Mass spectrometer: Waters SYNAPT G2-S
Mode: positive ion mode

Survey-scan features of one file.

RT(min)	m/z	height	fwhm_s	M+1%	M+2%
0.22	285.296	1.7e2	11	-	-
0.27	269.909	2.7e2	12	-	-
0.27	101.958	1.9e2	23	-	-
0.30	138.984	3.0e2	10	-	-
0.30	177.124	1.3e2	13	-	-
0.32	140.996	3.7e2	37	-	-
0.32	181.104	2.9e2	14	-	-
0.32	140.988	1.5e2	19	-	-
0.34	279.865	3.8e2	11	-	-
0.34	247.892	3.4e2	12	-	-
0.34	143.950	2.6e2	10	-	-
0.34	182.186	1.4e2	13	-	-
0.34	173.071	1.4e2	10	-	-
0.36	126.981	3.2e2	17	-	-
0.36	307.861	2.4e2	16	-	-
0.36	145.028	1.7e2	24	-	-
0.36	136.915	1.5e2	29	-	-
0.36	357.844	1.4e2	14	-	-
0.36	272.874	1.1e2	10	-	-
0.36	105.027	1.1e2	17	-	-
0.38	135.073	2.5e2	14	-	-
0.38	245.895	1.5e2	17	-	-
0.41	250.898	2.2e2	14	-	-
0.41	285.239	1.6e2	11	-	-
0.41	296.907	1.5e2	7	-	-
0.41	396.797	1.5e2	14	-	-
0.43	138.981	2.2e2	30	-	-
0.43	261.903	1.3e2	12	-	-
0.47	114.958	4.6e2	7	-	-
0.47	86.945	9.9e1	12	-	-
0.49	312.327	2.7e2	26	-	-
0.49	309.940	2.7e2	7	-	-
0.49	250.951	1.6e2	30	-	-
0.49	55.927	1.5e2	24	-	-
0.51	301.077	3.5e2	33	-	-
0.51	429.245	2.3e2	17	-	-
0.51	224.897	1.6e2	11	-	-
0.53	295.840	1.9e2	9	-	-
0.53	347.822	1.3e2	15	-	-
0.55	114.963	4.4e2	20	-	-
0.55	141.928	2.4e2	18	-	-
0.55	213.885	2.2e2	36	-	-
0.55	246.856	2.1e2	11	-	-
0.55	217.097	1.5e2	8	-	-
0.55	156.884	1.2e2	12	-	-
0.57	229.138	1.9e2	11	-	-
0.57	198.126	1.0e2	11	-	-
0.57	114.953	9.1e1	8	-	-
0.59	208.939	5.2e2	9	-	-
0.59	258.882	2.8e2	20	-	-
0.59	138.956	2.5e2	13	-	-
0.59	207.981	1.2e2	23	-	-
0.59	309.182	1.2e2	11	-	-
0.61	181.106	1.6e2	9	-	-
0.61	93.968	1.6e2	17	-	-
0.63	118.079	1.8e2	57	-	-
0.63	149.015	1.6e2	15	-	-
0.63	122.054	1.5e2	12	-	-
0.63	140.987	1.4e2	6	-	-
0.63	127.948	1.3e2	9	-	-
0.63	187.121	1.2e2	25	-	-
0.63	173.864	1.1e2	12	-	-
0.68	142.956	3.8e2	10	-	-
0.68	172.127	1.7e2	10	-	-
0.68	115.957	1.4e2	22	-	-
0.68	111.085	1.0e2	8	-	-
0.70	142.960	4.4e2	14	-	-
0.70	156.036	4.2e2	15	-	-
0.70	194.113	2.7e2	32	-	-
0.70	177.123	1.5e2	18	-	-
0.72	176.980	2.1e2	8	-	-
0.72	202.892	1.5e2	10	-	-
0.74	170.113	2.4e2	14	-	-
0.74	112.965	1.6e2	11	-	-
0.74	144.977	1.5e2	15	-	-
0.74	150.908	1.2e2	29	-	-
0.76	213.882	2.3e2	14	-	-
0.76	214.138	2.3e2	21	-	-
0.76	115.973	1.2e2	5	-	-
0.76	281.100	1.2e2	18	-	-
0.78	131.076	2.3e2	4	-	-
0.78	219.895	1.7e2	10	-	-
0.78	168.950	1.5e2	8	-	-
0.80	161.005	2.3e2	14	-	-
0.80	173.073	1.9e2	26	-	-
0.80	296.904	1.7e2	12	-	-
0.80	103.949	1.6e2	6	-	-
0.80	170.090	1.6e2	19	-	-
0.80	158.956	1.4e2	5	-	-
0.80	168.922	9.0e1	14	-	-
0.82	86.946	1.8e2	15	-	-
0.82	101.957	1.3e2	16	-	-
0.82	92.992	9.3e1	12	-	-
0.84	199.146	1.7e2	45	-	-
0.88	429.248	2.3e2	20	-	-
0.90	247.890	1.9e2	28	-	-
0.90	241.878	1.6e2	11	-	-
0.94	138.984	2.7e2	17	-	-
0.94	279.865	1.9e2	18	-	-
0.96	413.272	3.8e2	10	-	-
0.96	183.109	3.3e2	13	-	-
0.96	258.881	2.5e2	10	-	-
0.96	223.904	2.2e2	20	-	-
0.96	122.053	2.2e2	9	-	-
0.96	181.105	1.5e2	13	-	-
0.96	184.111	1.5e2	11	-	-
0.98	192.944	4.7e2	11	-	-
0.98	140.065	2.2e2	9	-	-
0.98	229.138	1.4e2	11	-	-
1.01	125.981	4.6e2	10	-	-
1.01	109.963	2.7e2	12	-	-
1.01	156.957	2.4e2	55	-	-
1.01	179.060	2.3e2	13	-	-
1.01	197.124	2.2e2	48	-	-
1.01	204.960	1.4e2	15	-	-
1.01	176.979	1.2e2	19	-	-
1.03	138.965	2.6e2	17	-	-
1.03	131.944	2.5e2	19	-	-
1.03	105.027	1.3e2	18	-	-
1.03	157.998	1.2e2	17	-	-
1.05	110.002	4.5e2	14	-	-
1.05	114.956	4.3e2	15	-	-
1.05	141.978	4.1e2	8	-	-
1.05	111.962	3.9e2	15	-	-
1.05	105.956	3.9e2	6	-	-
1.05	100.926	3.6e2	13	-	-
1.05	139.956	2.9e2	9	-	-
1.05	192.934	2.7e2	17	-	-
1.05	116.971	1.9e2	11	-	-
1.05	213.884	1.6e2	10	-	-
1.05	219.895	1.5e2	11	-	-
1.05	101.958	1.5e2	15	-	-
1.05	280.868	1.1e2	11	-	-
1.10	246.860	3.8e2	12	-	-
1.10	214.911	3.0e2	44	-	-
1.10	82.007	2.3e2	9	-	-
1.10	143.953	2.3e2	66	-	-
1.10	93.967	2.0e2	12	-	-
1.10	145.949	1.9e2	11	-	-
1.10	207.981	1.9e2	11	-	-
1.10	156.883	1.1e2	15	-	-
1.12	241.881	3.7e2	21	-	-
1.12	258.887	3.1e2	13	-	-
1.12	99.962	2.9e2	34	-	-
1.12	124.949	2.8e2	15	-	-
1.12	222.957	2.1e2	24	-	-
1.12	222.122	1.7e2	22	-	-
1.12	145.029	1.6e2	15	-	-
1.12	175.107	1.4e2	16	-	-
1.12	267.898	1.2e2	15	-	-
1.15	151.917	3.4e2	15	-	-
1.17	218.925	2.2e2	6	-	-
1.17	177.122	2.1e2	18	-	-
1.17	162.934	2.0e2	15	-	-
1.17	70.934	1.9e2	21	-	-
1.17	158.956	1.0e2	17	-	-
1.23	162.459	4.3e2	9	-	-
1.23	162.467	3.5e2	11	-	-
1.26	140.961	3.2e2	32	-	-
1.26	280.873	3.2e2	33	-	-
1.26	112.949	1.8e2	23	-	-
1.31	195.906	3.1e2	28	-	-
1.31	136.916	1.4e2	25	-	-
1.31	383.262	1.3e2	22	-	-
1.34	95.966	4.7e2	42	-	-
1.34	135.986	2.2e2	26	-	-
1.34	98.962	1.9e2	12	-	-
1.34	168.992	1.7e2	18	-	-
1.34	285.296	1.6e2	16	-	-
1.37	182.956	4.1e2	16	-	-
1.37	136.925	3.1e2	34	-	-
1.37	181.103	2.4e2	12	-	-
1.37	93.967	2.4e2	16	-	-
1.37	161.007	2.3e2	36	-	-
1.37	142.955	2.3e2	27	-	-
1.37	207.982	2.0e2	25	-	-
1.37	246.857	1.9e2	18	-	-
1.37	170.091	1.7e2	14	-	-
1.37	168.949	1.6e2	17	-	-
1.40	190.930	3.3e2	62	-	-
1.40	152.974	1.6e2	19	-	-
1.40	173.926	1.3e2	16	-	-
1.40	74.089	1.2e2	8	-	-
1.43	104.002	4.6e2	33	-	-
1.43	230.886	3.8e2	27	-	-
1.43	192.935	2.9e2	42	-	-
1.43	92.959	2.5e2	13	-	-
1.46	102.006	5.0e2	8	-	-
1.46	312.329	1.7e2	22	-	-
1.51	140.063	2.3e2	15	-	-
1.51	105.027	1.7e2	16	-	-
1.53	114.963	2.9e2	42	-	-
1.53	122.053	2.0e2	11	-	-
1.53	88.975	1.8e2	32	-	-
1.53	189.934	1.7e2	33	-	-
1.53	213.885	1.7e2	8	-	-
1.53	115.960	1.7e2	19	-	-
1.53	159.965	1.5e2	13	-	-
1.53	158.967	1.3e2	12	-	-
1.53	218.862	1.2e2	16	-	-
